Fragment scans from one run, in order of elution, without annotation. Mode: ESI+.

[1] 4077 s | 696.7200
below 15% at m/z 408.7296, 677.9852, 661.8899, 468.7071, 640.7881, 633.6708, 662.9479, 410.6516, 595.9523, 641.8140, 643.8841.
above 15% of base peak at m/z 678.9757, 394.6566, 679.8951.

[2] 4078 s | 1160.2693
below 15% at m/z 607.9648, 553.8184, 609.5114, 606.9105, 554.8948, 573.6865.
above 15% of base peak at m/z 608.8926, 552.8363.

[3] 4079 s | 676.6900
below 15% at m/z 620.9073, 641.9148, 657.9374, 644.9850, 648.9326, 640.9752, 618.8769, 623.8754, 631.0274, 616.9393, 660.7689, 352.6789.
above 15% of base peak at m/z 659.9084, 658.9600.

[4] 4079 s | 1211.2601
above 15% of base peak at m/z 1193.5138, 650.7805, 622.7274, 623.7524, 624.7324, 873.1122, 652.8124, 598.7301, 636.8047, 621.7930, 604.7618, 608.7238, 633.7584, 609.7049.

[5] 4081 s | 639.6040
below 15% at m/z 243.2980, 217.1846.
above 15% of base peak at m/z 173.2054, 621.8807, 622.8235, 620.8766, 604.8354, 145.1529, 158.1720.

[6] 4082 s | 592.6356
above 15% of base peak at m/z 574.8359, 575.8256, 562.7898, 494.6902, 573.8987.

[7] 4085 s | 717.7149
below 15% at m/z 681.9537, 576.8409, 659.9414, 700.9117, 657.9036, 643.9232, 685.9518, 433.6888, 670.9174.
above 15% of base peak at m/z 699.9625, 661.8702, 699.0383, 660.9052, 671.9545.

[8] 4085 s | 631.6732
below 15% at m/z 518.7891, 595.8765, 612.9069, 575.8370, 573.8621, 614.7828, 151.1770, 519.7346, 533.8572, 547.8771, 571.8633, 505.9272.
above 15% of base peak at m/z 613.8901, 599.9122.

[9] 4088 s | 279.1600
below 15% at m/z 205.7681, 207.2666, 236.2092, 167.1512.
above 15% of base peak at m/z 205.1151, 149.0939.

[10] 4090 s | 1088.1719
below 15% at m/z 1070.3167, 1028.5493, 536.7612, 948.1971, 1071.3644, 1030.4224, 473.5633, 750.0052, 503.5965, 529.6689, 388.8082.
above 15% of base peak at m/z 501.5575, 502.5705, 552.8550.

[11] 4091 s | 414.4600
below 15% at m/z 396.4859, 353.8709, 326.6779, 379.0822, 354.7495, 361.3762, 342.1160.
above 15% of base peak at m/z 359.2415.

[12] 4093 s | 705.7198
below 15% at m/z 688.9881, 648.9270, 670.0029, 649.8815, 647.9547, 645.9206, 184.1667, 646.9665, 673.9462, 673.0564, 668.7954, 579.0609.
above 15% of base peak at m/z 687.9432, 687.0111.

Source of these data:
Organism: Homo sapiens
Acquired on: LTQ Orbitrap Velos
Preparation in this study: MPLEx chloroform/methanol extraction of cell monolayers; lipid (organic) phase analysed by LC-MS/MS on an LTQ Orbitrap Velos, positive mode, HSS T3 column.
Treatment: mock infection
Time: 0 h
Method: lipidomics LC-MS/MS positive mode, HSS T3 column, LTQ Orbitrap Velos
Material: primary human airway epithelial cells
Study: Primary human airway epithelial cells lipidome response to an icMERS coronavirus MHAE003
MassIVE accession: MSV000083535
